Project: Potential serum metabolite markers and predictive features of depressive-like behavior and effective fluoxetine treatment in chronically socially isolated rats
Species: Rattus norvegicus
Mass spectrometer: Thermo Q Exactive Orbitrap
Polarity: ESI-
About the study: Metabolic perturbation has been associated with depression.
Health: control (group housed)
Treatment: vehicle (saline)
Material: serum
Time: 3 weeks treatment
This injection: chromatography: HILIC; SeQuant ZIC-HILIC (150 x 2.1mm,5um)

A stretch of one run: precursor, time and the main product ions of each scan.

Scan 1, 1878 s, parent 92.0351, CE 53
53.862;26 54.042;25 57.956;26 80.557;27 84.355;28 92.035;100

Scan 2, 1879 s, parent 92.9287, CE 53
62.798;88 92.929;100

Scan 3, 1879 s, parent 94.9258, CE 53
51.156;72 51.305;61 74.130;68 84.762;75 88.377;65 88.384;69 93.104;79 94.926;100

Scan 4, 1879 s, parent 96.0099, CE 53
68.014;100 68.158;44 71.412;37 72.867;37 73.391;37

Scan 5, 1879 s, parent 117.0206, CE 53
73.030;25 99.927;100 100.366;17 102.509;17 104.271;17

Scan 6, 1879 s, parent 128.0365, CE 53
54.009;79 56.883;100 62.339;93 73.596;85 112.411;100 122.565;100

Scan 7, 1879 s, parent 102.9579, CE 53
51.688;94 81.771;100

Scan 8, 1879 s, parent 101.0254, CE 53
59.005;74 72.481;76 88.583;82 95.326;100

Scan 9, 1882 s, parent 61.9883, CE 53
61.988;100

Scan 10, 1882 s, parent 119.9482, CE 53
50.989;5 51.799;6 55.920;5 56.789;5 60.226;5 61.988;100 71.291;6 83.436;6 90.499;6

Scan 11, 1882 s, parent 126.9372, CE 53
51.124;45 51.140;41 51.970;45 55.157;44 69.522;41 81.728;52 82.946;100 97.587;44 116.430;47

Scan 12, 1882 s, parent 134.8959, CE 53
99.927;62 126.015;30 134.896;100

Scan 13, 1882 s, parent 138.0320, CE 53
51.831;73 54.871;69 60.009;100 85.948;78 121.181;78 126.979;84

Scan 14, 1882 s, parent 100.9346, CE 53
60.941;60 87.661;65 91.974;100

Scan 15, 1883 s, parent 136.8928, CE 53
59.045;67 93.036;100 106.085;60 136.892;77

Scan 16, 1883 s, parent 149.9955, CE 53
51.869;76 55.068;75 71.761;85 74.516;100

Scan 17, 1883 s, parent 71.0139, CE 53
58.342;100

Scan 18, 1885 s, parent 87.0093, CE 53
64.676;89 66.336;83 69.546;100

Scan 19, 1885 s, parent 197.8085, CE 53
104.007;29 160.843;47 162.841;100 197.809;47

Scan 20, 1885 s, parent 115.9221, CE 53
59.606;68 65.368;76 78.711;100 95.141;73 102.548;75 110.441;68

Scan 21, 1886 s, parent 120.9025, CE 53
54.439;95 58.756;95 61.079;88 64.212;87 71.462;100 74.359;89 77.000;85 77.748;92

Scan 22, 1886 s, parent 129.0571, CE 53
50.764;76 51.038;63 65.412;74 84.315;75 84.944;100 99.780;80 104.843;70

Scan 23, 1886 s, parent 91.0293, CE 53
54.445;93 58.038;89 71.743;90 80.437;100

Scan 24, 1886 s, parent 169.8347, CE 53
52.050;48 59.519;50 69.607;44 81.732;45 83.945;44 134.866;100 139.806;53

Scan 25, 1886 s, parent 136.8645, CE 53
52.005;56 88.999;73 93.035;90 136.864;100

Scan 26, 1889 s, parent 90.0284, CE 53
53.903;23 75.966;21 75.993;22 90.029;100

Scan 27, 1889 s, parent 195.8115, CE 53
62.746;21 82.682;20 118.813;26 160.843;100 163.976;26 164.555;23 195.812;50

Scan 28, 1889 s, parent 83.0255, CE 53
83.026;100

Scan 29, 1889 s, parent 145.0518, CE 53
53.032;56 62.011;65 91.976;100 113.019;71 126.930;70

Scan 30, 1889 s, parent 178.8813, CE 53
57.217;42 57.975;100 75.553;45 76.315;49 129.078;54

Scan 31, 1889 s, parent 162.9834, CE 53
70.492;82 73.492;90 78.307;72 78.714;92 80.567;74 84.418;80 85.756;79 86.259;80 91.975;100 122.630;78

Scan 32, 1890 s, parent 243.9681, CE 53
51.974;34 99.927;100 152.107;39 155.125;36

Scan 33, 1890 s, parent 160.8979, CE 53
80.943;87 120.049;100 159.099;86

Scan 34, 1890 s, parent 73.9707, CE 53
53.448;100 57.741;96

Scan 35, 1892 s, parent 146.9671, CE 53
61.988;100 62.869;4 76.361;4 82.418;4 91.977;4 131.799;4

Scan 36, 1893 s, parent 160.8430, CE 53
60.469;43 73.124;39 91.975;50 109.885;49 112.307;56 160.844;100

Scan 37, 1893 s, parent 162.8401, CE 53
55.699;40 60.054;47 61.988;60 68.433;40 68.475;41 95.232;48 114.499;42 120.208;56 162.841;100

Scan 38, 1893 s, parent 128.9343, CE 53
50.577;75 53.869;73 54.050;100 80.867;83 90.836;79

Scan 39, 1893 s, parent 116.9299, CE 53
76.611;20 98.147;21 99.927;87 106.950;18 116.930;100

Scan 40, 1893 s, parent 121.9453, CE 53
56.200;14 61.988;100 73.959;13 75.407;13 95.857;14

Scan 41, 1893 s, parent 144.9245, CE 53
59.548;79 62.372;87 63.765;78 105.949;94 108.226;87 109.701;89 122.722;100

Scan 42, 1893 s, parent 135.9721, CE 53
54.985;52 58.690;73 79.180;72 104.102;67 135.972;100

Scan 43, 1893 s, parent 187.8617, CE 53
54.943;66 61.988;100 160.099;62 185.857;82

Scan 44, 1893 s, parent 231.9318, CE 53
65.461;77 76.221;100 101.984;94 151.474;88

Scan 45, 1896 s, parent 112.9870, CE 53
62.782;16 68.996;100 79.963;16 102.871;20

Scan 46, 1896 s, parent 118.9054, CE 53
50.081;88 51.783;76 53.023;79 53.671;71 57.108;78 78.740;82 100.567;100 117.174;87

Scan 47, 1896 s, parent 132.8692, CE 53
52.714;25 63.674;27 92.247;27 126.622;28 132.869;100

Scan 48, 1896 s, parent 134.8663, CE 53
51.031;20 99.927;52 121.979;27 134.867;100

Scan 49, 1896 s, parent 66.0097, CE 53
51.615;4 61.086;4 66.010;100

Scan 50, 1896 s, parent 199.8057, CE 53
64.492;66 71.377;64 136.882;73 148.794;68 160.376;77 162.840;100 166.424;76

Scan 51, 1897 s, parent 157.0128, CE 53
51.413;75 60.494;90 61.819;85 65.003;93 103.708;100
